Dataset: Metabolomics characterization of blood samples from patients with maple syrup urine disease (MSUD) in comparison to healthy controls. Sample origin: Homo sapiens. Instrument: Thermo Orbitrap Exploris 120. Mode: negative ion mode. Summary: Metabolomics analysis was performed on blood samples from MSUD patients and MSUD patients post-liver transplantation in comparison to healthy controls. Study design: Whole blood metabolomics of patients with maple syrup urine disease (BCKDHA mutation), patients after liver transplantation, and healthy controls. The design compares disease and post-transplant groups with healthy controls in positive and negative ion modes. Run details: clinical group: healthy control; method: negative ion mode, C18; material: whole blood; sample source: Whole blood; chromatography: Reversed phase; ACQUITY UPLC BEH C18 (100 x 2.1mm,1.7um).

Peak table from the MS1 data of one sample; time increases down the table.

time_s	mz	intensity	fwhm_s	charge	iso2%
201	481.247	6.3e4	5	-	-
201	130.087	5.1e4	25	-	-
201	507.381	5.1e4	4	-	-
201	145.051	5.0e4	17	-	-
201	818.647	5.0e4	5	-	-
201	299.259	4.7e4	21	-	-
201	83.175	4.5e4	7	-	-
202	726.545	6.6e5	16	-	-
202	83.063	1.1e5	9	-	-
202	739.534	6.0e4	13	-	-
202	84.844	5.3e4	8	-	-
202	622.469	4.8e4	6	-	-
202	204.085	4.7e4	9	-	-
202	199.134	4.6e4	4	-	-
202	753.564	3.1e5	12	-	-
202	468.239	6.9e4	9	-	-
202	134.011	5.0e4	5	-	-
202	159.103	4.4e4	8	-	-
202	732.538	1.8e5	5	-	-
202	706.523	1.4e5	4	1	-
202	753.529	1.2e5	7	-	-
202	255.242	5.6e4	5	-	-
202	125.900	5.4e4	1	-	-
202	578.487	4.8e4	8	-	-
202	857.674	4.4e4	4	-	-
202	395.389	1.3e5	8	-	-
203	213.150	5.1e4	15	-	-
203	173.118	7.0e4	30	-	-
203	769.558	5.0e4	3	-	-
203	312.299	4.4e4	10	-	-
203	752.561	5.9e5	11	-	-
203	819.639	4.1e5	45	-	-
203	795.574	2.3e5	11	-	-
203	705.579	1.0e5	12	1	-
203	754.567	8.5e4	13	-	-
203	688.589	7.1e4	11	-	-
203	743.540	5.9e4	3	-	-
203	691.503	5.8e4	5	-	-
203	784.549	5.4e4	3	-	-
203	283.256	5.2e4	4	-	-
203	573.489	5.2e4	5	-	-
203	396.393	5.1e4	5	-	-
203	77.837	4.5e4	9	-	-
204	737.536	1.7e5	18	-	-
204	813.584	8.9e4	8	-	-
204	435.315	8.6e4	15	-	-
204	859.559	8.2e4	11	-	-
204	750.577	6.6e4	10	-	-
204	345.282	5.6e4	28	-	-
204	171.030	5.4e4	25	-	-
204	120.032	5.1e5	34	-	-
204	703.608	1.2e5	8	-	-
204	882.522	7.3e4	5	-	-
204	90.028	7.2e4	15	-	-
204	341.109	6.5e4	24	-	-
204	293.140	6.2e4	28	-	-
204	168.030	5.0e4	21	-	-
204	317.977	4.6e4	8	-	-
204	812.579	1.4e5	9	-	-
204	838.596	1.1e5	11	-	-
204	407.301	8.5e4	14	-	-
204	288.994	7.0e4	5	-	-
204	719.466	6.5e4	7	-	-
204	699.478	4.9e4	10	-	-
205	794.571	4.3e5	12	-	-
205	125.900	5.0e4	1	-	-
205	78.919	8.2e5	18	-	-
205	826.597	7.1e5	9	1	-
205	881.518	1.0e5	5	-	-
205	738.540	7.6e4	14	-	-
205	236.977	5.5e4	22	-	-
205	661.505	5.3e4	10	-	-
205	607.422	1.3e5	4	-	-
205	782.533	7.0e4	16	-	-
205	220.960	5.6e4	14	-	-
205	187.061	4.4e4	12	-	-
205	790.539	6.8e5	8	1	-
205	727.548	2.9e5	16	-	-
205	445.369	1.2e5	5	1	-
205	758.534	9.7e4	7	-	-
205	778.539	6.6e4	9	-	-
205	650.477	6.4e4	5	-	-
205	235.979	5.4e4	44	-	-
205	125.900	5.4e4	4	-	-
205	815.628	4.9e4	4	-	-
206	115.921	6.5e5	13	-	-
206	702.604	1.9e5	14	-	-
206	675.520	1.8e5	7	-	-
206	123.902	1.1e5	27	-	-
206	676.589	9.8e4	9	-	-
206	782.498	5.7e4	13	-	-
206	123.019	5.3e4	25	-	-
206	401.130	4.5e4	8	-	-
206	888.575	2.0e5	6	-	-
206	734.477	6.5e4	3	-	-
206	187.042	5.1e4	5	-	-
206	868.607	5.0e5	13	-	-
206	828.604	1.3e5	9	-	-
206	608.425	6.7e4	5	-	-
206	914.585	6.0e4	7	-	-
206	453.395	5.3e4	3	-	-
206	689.592	4.7e4	5	-	-
206	114.936	1.2e5	46	-	-
206	174.955	5.6e4	24	-	-
206	531.442	5.4e4	7	-	-
207	889.579	1.4e5	5	-	-
207	676.524	8.9e4	7	-	-
207	283.256	6.2e4	6	-	-
207	122.035	4.5e4	2	-	-
207	815.554	9.7e4	10	-	-
207	90.283	8.9e4	8	-	-
207	255.241	6.1e4	4	-	-
207	283.274	5.6e4	4	-	-
208	832.514	6.0e5	7	1	-
208	425.364	1.3e5	6	1	-
208	736.494	1.3e5	6	1	-
208	796.577	9.1e4	6	-	-
208	913.580	8.6e4	6	-	-
208	775.597	5.9e4	11	-	-
208	677.592	5.8e4	13	-	-
208	869.611	2.5e5	11	-	-
208	854.495	4.6e4	5	-	-
208	830.627	1.2e5	13	1	-
208	802.591	6.8e4	5	-	-
208	787.570	6.3e4	7	-	-
208	850.634	4.5e4	12	-	-
208	403.306	4.5e4	8	-	-
208	131.948	4.5e4	4	-	-
208	678.495	4.4e4	8	-	-
209	786.508	5.7e5	5	1	16
209	693.451	7.1e4	4	1	-
209	721.900	5.1e4	5	-	-
209	721.399	1.3e5	4	-	-
209	846.561	5.7e4	6	-	-
209	158.912	5.0e4	6	-	-
209	806.498	2.9e5	5	1	-
209	805.580	1.8e5	8	1	-
209	755.484	6.5e4	8	-	-
209	677.536	5.4e4	4	-	-
209	874.709	4.9e4	18	-	-
209	800.581	5.4e5	8	1	-
209	273.979	1.1e5	20	-	-
210	720.897	1.4e5	5	-	-
210	790.561	8.2e4	7	-	-
210	707.639	6.5e4	11	-	-
210	730.539	1.1e5	10	-	-
210	74.832	5.1e4	7	-	-
210	804.576	3.8e5	8	-	-
210	692.620	9.7e4	8	-	-
210	650.573	7.8e4	9	-	-
210	823.616	6.0e4	15	-	-
211	786.564	1.3e5	6	-	-
211	780.567	5.6e4	9	-	-
211	863.563	4.4e4	2	-	-
211	806.625	7.3e4	17	-	-
211	744.498	5.5e4	7	-	-
211	239.067	4.8e4	18	-	-
211	871.581	4.6e4	1	-	-
211	762.545	7.1e4	9	-	-
211	125.900	4.7e4	4	-	-
212	792.555	6.8e5	7	1	-
212	844.604	6.9e4	6	-	-
212	129.976	5.1e4	12	-	-
212	204.085	5.0e4	9	-	-
212	393.172	4.8e4	11	-	-
212	112.986	2.3e5	52	-	-
212	391.358	2.0e5	8	1	-
212	805.617	1.9e5	9	-	-
212	790.596	1.1e5	7	1	-
212	158.989	5.3e4	12	-	-
212	403.306	4.6e4	6	-	-
212	768.545	3.0e5	5	-	-
212	778.559	1.0e5	6	1	-
212	709.611	8.0e4	10	-	-
212	873.706	8.7e4	16	-	-
212	401.130	4.9e4	9	-	-
212	573.489	4.6e4	9	-	-
212	802.593	4.5e4	4	-	-
213	647.466	8.5e4	6	1	-
213	408.279	5.5e4	12	-	-
213	797.553	4.6e4	4	-	-
213	277.181	4.6e4	4	-	-
213	227.074	4.6e4	6	-	-
213	283.256	4.5e4	4	-	-
213	695.466	1.1e5	4	1	-
213	508.350	7.2e4	13	-	-
213	288.995	4.6e4	7	-	-
213	85.171	1.0e5	5	-	-
213	728.561	8.2e4	7	-	-
213	769.548	6.9e4	5	-	-
213	728.524	6.7e4	6	-	-
213	171.028	6.2e4	22	-	-
213	877.663	5.2e4	22	-	-
213	407.187	4.7e4	11	-	-
214	724.529	7.5e5	6	1	-
214	699.497	4.9e5	6	1	-
214	804.612	3.2e5	9	-	-
214	736.529	2.3e5	5	-	-
214	706.636	9.8e4	10	-	-
214	848.543	9.5e4	7	-	-
214	796.550	8.5e4	5	-	-
214	856.606	5.7e4	7	-	-
214	705.623	5.4e4	13	-	-
214	857.675	4.8e4	12	-	-
214	339.327	8.0e5	4	-	-
214	778.596	1.2e5	8	-	-
214	812.970	8.5e4	4	-	-
214	829.535	5.1e4	5	-	-
214	794.510	4.9e4	4	-	-
214	830.592	4.9e5	6	1	-
214	561.489	9.6e4	10	1	-
214	822.614	9.4e4	12	-	-
214	825.548	6.4e4	14	-	-
214	763.512	5.1e4	7	-	-
214	696.488	4.6e4	5	-	-
214	856.663	4.6e4	6	-	-
214	185.082	4.5e4	4	-	-
214	142.975	1.0e5	29	-	-
214	849.546	6.2e4	6	-	-
215	340.330	1.9e5	4	-	-
215	707.595	7.9e4	5	-	-
215	147.047	5.6e4	9	-	-
215	813.472	5.3e4	6	2	-
215	622.542	5.3e4	4	-	-
215	883.534	7.6e5	4	1	18
215	698.513	2.7e5	5	1	-
215	165.041	1.1e5	2	-	-
215	762.510	9.8e4	6	-	-
215	627.532	8.1e4	6	-	-
215	181.072	6.3e4	9	-	-
215	690.604	5.7e4	9	-	-
215	68.996	4.8e4	21	-	-
215	620.453	4.4e4	4	-	-
215	704.621	1.0e5	9	-	-
215	624.558	1.0e5	7	1	-
215	798.529	8.6e4	4	1	-
215	610.542	5.2e4	6	-	-
215	93.174	5.1e4	4	-	-
215	890.592	4.5e4	2	-	-
215	95.280	4.5e4	3	-	-
215	865.580	2.9e5	4	1	-
215	702.508	9.0e4	4	-	-
216	104.021	6.2e5	2	-	-
216	239.060	2.4e5	4	-	-
216	596.526	2.0e5	6	1	-
216	223.028	1.2e5	5	-	-
216	313.079	1.1e5	4	-	-
216	116.921	1.1e5	16	-	-
216	860.544	1.0e5	6	-	-
216	582.510	8.8e4	6	-	-
216	708.598	4.5e4	4	-	-
216	864.576	5.0e5	4	-	-
216	174.002	1.8e5	8	-	-
216	850.561	1.5e5	4	1	-
216	625.516	4.4e4	3	-	-
216	115.921	8.0e5	12	-	-
216	101.934	4.8e5	31	-	-
216	599.501	1.8e5	5	1	-
216	668.457	8.2e4	4	1	-
216	144.923	7.8e4	11	-	-
216	719.534	6.6e4	4	-	-
216	719.466	6.2e4	4	1	-
216	114.024	5.7e4	5	-	-
216	125.900	5.2e4	7	-	-
216	113.926	4.5e4	13	-	-
217	353.343	1.7e5	4	-	-
217	808.514	1.6e5	11	1	-
217	161.063	1.5e5	13	-	-
217	361.258	6.3e4	5	-	-
217	388.293	5.8e4	3	-	-
217	115.021	2.4e5	5	-	-
217	177.038	1.0e5	4	-	-
217	861.546	6.4e4	6	-	-
217	133.031	2.8e5	4	-	-
217	205.014	2.2e5	3	-	-
217	204.018	1.8e5	2	-	-
217	165.038	1.4e5	1	-	-
217	132.035	6.7e4	5	-	-
217	176.042	6.4e4	4	-	-
218	143.991	1.4e5	16	-	-
218	158.012	7.9e4	3	-	-
218	230.869	5.9e4	4	-	-
218	99.926	5.4e4	13	-	-
218	354.346	4.8e4	3	-	-
218	201.042	2.1e5	4	-	-
218	151.023	2.1e5	3	-	-
218	179.015	1.2e5	4	-	-
218	189.019	8.4e4	4	-	-
218	150.026	8.1e4	4	-	-
218	245.049	7.9e4	4	-	-
218	164.042	7.8e4	2	-	-
218	190.037	4.6e4	4	-	-
218	152.986	4.6e4	9	-	-
218	216.054	1.4e5	3	-	-
218	191.035	7.7e4	2	-	-
218	215.922	7.1e4	4	-	-
218	114.949	7.1e4	5	-	-
218	291.049	4.4e4	3	-	-
218	127.001	5.9e5	8	-	-
218	174.951	4.9e5	9	-	-
218	161.914	2.7e5	4	-	-
218	118.037	2.1e5	5	-	-
218	178.018	9.1e4	3	-	-
218	156.945	7.9e4	5	-	-
218	141.929	5.4e4	4	-	-
218	230.939	5.3e4	11	-	-
219	276.054	5.2e5	4	-	-
219	216.038	4.9e5	4	-	-
219	307.041	4.3e5	3	-	-
219	119.033	4.3e5	5	-	-
219	275.057	3.5e5	3	-	-
219	277.050	3.1e5	3	-	-
219	161.936	2.8e5	9	1	-
219	246.045	2.6e5	3	-	-
219	247.042	2.4e5	3	-	-
219	194.030	2.4e5	4	-	-
219	142.925	1.7e5	12	-	-
219	177.016	1.7e5	5	-	-
219	320.061	1.7e5	3	-	-
219	173.955	1.3e5	4	-	-
219	319.064	9.7e4	3	-	-
219	193.034	9.3e4	4	-	-
219	243.899	8.9e4	2	-	-
219	204.054	8.7e4	4	-	-
219	288.035	8.4e4	2	-	-
219	321.057	8.1e4	3	-	-
219	121.031	7.8e4	6	-	-
219	243.958	6.8e4	4	-	-
219	264.042	6.7e4	3	-	-
219	215.042	5.9e4	3	-	-
219	318.068	5.7e4	3	-	-
219	290.052	5.7e4	3	-	-
219	245.895	5.2e4	2	-	-
219	132.923	5.1e4	6	-	-
219	265.039	4.6e4	3	-	-
219	190.038	4.6e4	3	-	-
219	306.045	7.1e5	3	-	-
219	260.045	5.9e5	3	-	-
219	305.049	5.3e5	3	-	-
219	103.024	3.3e5	5	-	-
219	177.055	2.7e5	4	-	-
219	191.071	2.5e5	4	-	-
219	195.027	2.5e5	4	-	-
219	304.052	2.2e5	3	-	-
219	176.059	1.9e5	4	-	-
219	176.020	1.7e5	5	-	-
219	144.033	1.1e5	2	-	-
219	205.050	1.1e5	4	-	-
219	192.035	1.0e5	5	-	-
219	259.049	9.7e4	3	-	-
219	244.954	9.5e4	3	-	-
219	220.035	9.2e4	3	-	-
219	147.947	8.0e4	8	-	-
219	191.035	5.9e4	3	-	-
219	175.951	5.9e4	5	-	-
219	287.038	5.1e4	3	-	-
219	289.031	4.7e4	2	-	-
219	190.075	1.8e5	4	-	-
219	274.061	9.5e4	4	-	-
219	158.049	7.2e4	3	-	-
219	205.942	5.6e4	22	-	-
219	303.056	5.5e4	3	-	-
219	189.078	5.2e4	4	-	-
219	237.041	4.7e4	4	-	-
219	345.851	4.7e4	4	-	-
219	204.942	5.0e5	21	-	-
219	233.043	4.3e5	6	-	-
219	203.946	2.4e5	22	-	-
219	264.034	1.9e5	3	-	-
219	265.030	1.3e5	3	-	-
219	282.856	1.1e5	3	-	-
219	364.859	8.5e4	2	-	-
219	209.042	6.9e4	5	-	-
219	197.022	6.5e4	2	-	-
219	107.021	6.3e4	6	-	-
219	188.023	5.8e4	4	-	-
219	456.239	5.8e4	4	-	-
219	157.945	4.5e4	4	-	-
220	220.027	6.2e5	4	1	-
220	232.047	5.5e5	6	-	-
220	221.023	5.3e5	4	-	-
220	165.038	2.1e5	5	-	-
220	145.029	1.5e5	10	-	-
220	238.037	9.7e4	3	-	-
220	235.039	9.6e4	4	-	-
220	230.054	7.5e4	5	-	-
220	481.247	6.9e4	3	-	-
220	208.046	5.3e4	5	-	-
220	96.960	8.0e5	1	-	-
220	260.874	4.3e5	3	-	-
220	151.020	1.5e5	7	-	-
220	234.042	1.2e5	4	-	-
220	468.239	1.0e5	4	2	-
220	193.031	1.0e5	6	-	-
220	276.847	8.3e4	4	-	-
220	342.877	7.0e4	3	-	-
220	364.951	6.6e4	4	-	-
220	147.030	5.9e4	5	-	-
220	522.755	5.8e4	2	-	-
220	396.797	5.2e4	2	-	-
